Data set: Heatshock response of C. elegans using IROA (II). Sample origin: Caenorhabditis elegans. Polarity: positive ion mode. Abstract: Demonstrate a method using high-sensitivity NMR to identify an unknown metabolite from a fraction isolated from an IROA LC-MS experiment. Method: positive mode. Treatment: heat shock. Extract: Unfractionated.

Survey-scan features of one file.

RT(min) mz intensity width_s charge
9.57 113.0597 4.0e6 4 -
9.57 304.1753 3.5e6 4 -
9.57 432.2381 3.0e6 4 1
9.57 105.0699 2.2e6 4 -
9.57 265.1048 2.2e6 5 -
9.57 267.1228 2.2e6 4 -
9.57 310.2717 1.7e6 4 -
9.57 121.0648 1.7e6 4 -
9.57 639.3334 1.0e6 7 -
9.57 638.3205 1.0e6 8 -
9.57 640.3382 7.7e5 7 1
9.57 332.2967 7.2e5 4 -
9.57 480.3451 6.9e5 19 -
9.57 664.4157 6.5e5 7 -
9.57 665.4194 6.1e5 7 1
9.57 663.4086 6.0e5 8 -
9.59 199.1693 4.8e6 8 -
9.59 304.2643 6.3e5 10 -
9.61 237.1485 3.5e6 4 -
9.61 241.1798 2.1e6 4 -
9.61 223.1692 1.4e6 5 -
9.61 326.6421 1.2e6 4 -
9.61 484.3533 9.4e5 7 -
9.61 335.1298 8.4e5 5 2
9.63 281.2668 7.0e6 5 -
9.63 332.3159 7.0e6 4 -
9.63 452.2776 5.6e6 5 -
9.63 638.4108 5.6e6 5 -
9.63 639.4143 5.5e6 5 -
9.63 514.2933 5.1e6 4 -
9.63 515.2967 5.1e6 4 -
9.63 637.4076 4.5e6 5 -
9.63 466.2931 4.5e6 4 -
9.63 453.2809 4.4e6 5 1
9.63 640.4175 4.4e6 5 1
9.63 467.2963 4.1e6 4 -
9.63 297.3203 3.4e6 5 -
9.63 282.2701 3.4e6 5 -
9.63 296.3171 3.2e6 5 -
9.63 298.3237 3.2e6 5 -
9.63 516.3003 3.1e6 4 -
9.63 636.4041 2.7e6 5 -
9.63 538.3736 2.6e6 4 -
9.63 472.3438 2.5e6 5 -
9.63 468.2997 2.4e6 4 1
9.63 537.3703 2.2e6 4 -
9.63 539.3770 1.9e6 4 -
9.63 295.3138 1.9e6 5 -
9.63 635.4007 1.8e6 5 -
9.63 637.3168 1.8e6 9 -
9.63 536.3670 1.8e6 4 -
9.63 469.3258 1.7e6 5 -
9.63 636.3131 1.7e6 8 -
9.63 486.3602 1.7e6 4 -
9.63 471.3436 1.6e6 5 -
9.63 473.3466 1.6e6 5 -
9.63 487.3635 1.6e6 5 -
9.63 468.3220 1.5e6 5 -
9.63 470.3286 1.5e6 5 -
9.63 283.2736 1.3e6 5 -
9.63 286.2743 1.2e6 8 1
9.63 327.1438 1.2e6 5 2
9.63 488.3667 1.2e6 4 -
9.63 485.3568 1.1e6 7 -
9.63 634.3975 1.0e6 5 -
9.63 625.3675 9.8e5 5 -
9.63 295.3049 9.1e5 5 -
9.63 660.3923 8.7e5 4 -
9.63 626.3706 8.6e5 5 -
9.63 624.3643 8.3e5 5 -
9.63 661.3958 8.2e5 5 -
9.63 296.3081 7.3e5 7 -
9.63 633.3945 7.0e5 5 -
9.63 627.3741 7.0e5 5 -
9.63 284.2768 6.9e5 5 -
9.63 334.6280 6.8e5 4 -
9.63 662.4013 6.4e5 9 -
9.63 293.2980 6.3e5 5 -
9.63 293.1089 5.9e5 4 -
9.63 659.3897 5.9e5 5 -
9.63 451.2654 5.8e5 7 -
9.63 629.3805 5.5e5 4 -
9.63 457.2941 5.4e5 5 -
9.65 452.3087 2.4e6 8 -
9.65 214.2529 2.2e6 8 -
9.65 258.2065 1.6e6 8 -
9.65 480.3106 1.5e6 8 -
9.65 477.3005 1.3e6 8 -
9.65 451.3054 1.1e6 8 -
9.65 294.3015 1.0e6 5 -
9.65 426.2616 1.0e6 5 -
9.65 467.3189 9.8e5 5 -
9.65 470.3389 9.8e5 5 -
9.65 294.3105 9.5e5 5 -
9.65 293.1746 9.3e5 8 -
9.65 444.3221 9.3e5 5 -
9.65 443.2776 9.2e5 7 -
9.65 462.2501 8.8e5 8 -
9.65 443.3189 8.5e5 5 -
9.65 476.2974 8.3e5 8 -
